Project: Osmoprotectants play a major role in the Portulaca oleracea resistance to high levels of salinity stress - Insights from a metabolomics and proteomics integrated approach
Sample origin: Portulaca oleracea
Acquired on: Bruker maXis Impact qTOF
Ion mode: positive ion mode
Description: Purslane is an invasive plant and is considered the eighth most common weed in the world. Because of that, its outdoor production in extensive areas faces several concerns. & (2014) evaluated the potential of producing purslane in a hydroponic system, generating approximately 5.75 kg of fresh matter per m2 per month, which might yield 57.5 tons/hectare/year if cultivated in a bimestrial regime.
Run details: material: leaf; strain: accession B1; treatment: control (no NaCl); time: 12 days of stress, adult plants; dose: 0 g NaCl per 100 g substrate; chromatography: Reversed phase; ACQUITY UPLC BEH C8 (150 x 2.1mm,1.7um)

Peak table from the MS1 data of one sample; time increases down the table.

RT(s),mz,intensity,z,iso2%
680,344.228,1.2e3,-,-
680,739.871,8.6e2,-,-
680,557.469,1.6e3,-,-
680,531.852,1.0e3,-,-
680,308.193,9.0e2,-,-
681,664.464,8.7e2,-,-
682,983.705,8.7e2,-,-
682,1013.228,7.9e2,-,-
682,479.239,7.8e2,-,-
682,926.164,1.1e3,-,-
682,360.323,9.4e2,-,-
682,836.607,7.8e2,-,-
683,306.895,1.1e3,-,-
683,512.415,8.1e2,-,-
683,315.156,1.1e3,-,-
683,797.913,7.8e2,-,-
684,896.641,1.1e3,-,-
684,661.812,9.1e2,3,-
684,868.122,8.9e2,-,-
684,758.221,1.1e3,-,-
685,739.538,1.1e3,-,-
685,438.379,9.5e2,-,-
685,855.289,8.6e2,-,-
686,836.274,1.0e3,-,-
686,913.664,8.3e2,-,-
687,308.193,1.0e3,-,-
687,623.032,1.0e3,-,-
687,751.535,7.8e2,-,-
687,816.594,9.1e2,-,-
688,324.152,1.1e3,-,-
688,817.261,8.2e2,-,-
689,471.795,1.6e3,-,-
689,896.642,9.7e2,-,-
689,797.579,9.7e2,-,-
689,778.566,7.7e2,-,-
690,809.578,1.1e3,-,-
690,549.407,1.1e3,-,-
690,455.312,8.6e2,-,-
691,816.926,8.1e2,-,-
692,300.896,1.2e3,-,-
692,290.183,8.7e2,-,-
692,495.831,8.4e2,-,-
692,781.060,8.7e2,-,-
693,424.362,7.9e2,-,-
693,431.241,8.9e2,-,-
694,681.493,8.6e2,-,-
695,378.900,7.9e2,-,-
695,470.333,1.2e3,-,-
695,954.684,9.4e2,2,-
696,310.202,8.8e2,-,-
696,1042.248,8.3e2,2,-
696,983.706,8.5e2,-,-
697,661.814,8.1e2,-,-
698,315.156,1.0e3,-,-
699,433.332,8.4e2,-,-
700,720.191,1.1e3,3,-
700,1075.887,8.8e2,-,-
700,526.432,7.9e2,-,-
700,547.471,1.6e3,-,-
700,296.331,1.5e3,-,-
700,505.854,9.1e2,-,-
700,1036.004,8.9e2,-,-
701,367.113,1.3e3,-,-
701,299.258,1.0e3,-,-
701,664.466,9.5e2,-,-
701,787.583,9.6e2,1,-
701,913.667,8.6e2,-,-
702,780.629,1.2e3,-,-
703,867.620,1.0e3,-,-
703,362.866,9.2e2,-,-
703,836.611,8.8e2,-,-
703,816.927,8.4e2,-,-
704,353.267,1.2e3,-,-
704,662.150,1.0e3,-,-
704,344.228,9.7e2,-,-
704,693.496,9.6e2,-,-
704,308.194,8.8e2,-,-
704,739.538,8.6e2,3,-
704,1042.747,7.9e2,-,-
704,345.133,1.0e3,-,-
704,984.207,9.7e2,-,-
704,778.567,9.7e2,-,-
705,681.495,8.2e2,-,-
705,1031.784,9.3e2,-,-
705,1015.811,8.9e2,-,-
706,486.306,8.8e2,-,-
706,897.143,8.2e2,-,-
707,471.497,1.2e3,-,-
707,1032.788,9.2e2,-,-
707,838.599,9.8e2,-,-
708,468.389,8.6e2,-,-
708,310.202,8.2e2,-,-
708,471.794,1.3e3,-,-
708,719.856,1.0e3,-,-
708,817.262,9.4e2,-,-
708,1071.268,8.5e2,-,-
709,458.263,9.0e2,-,-
709,983.702,8.5e2,-,-
709,758.553,9.8e2,-,-
709,341.304,8.2e2,-,-
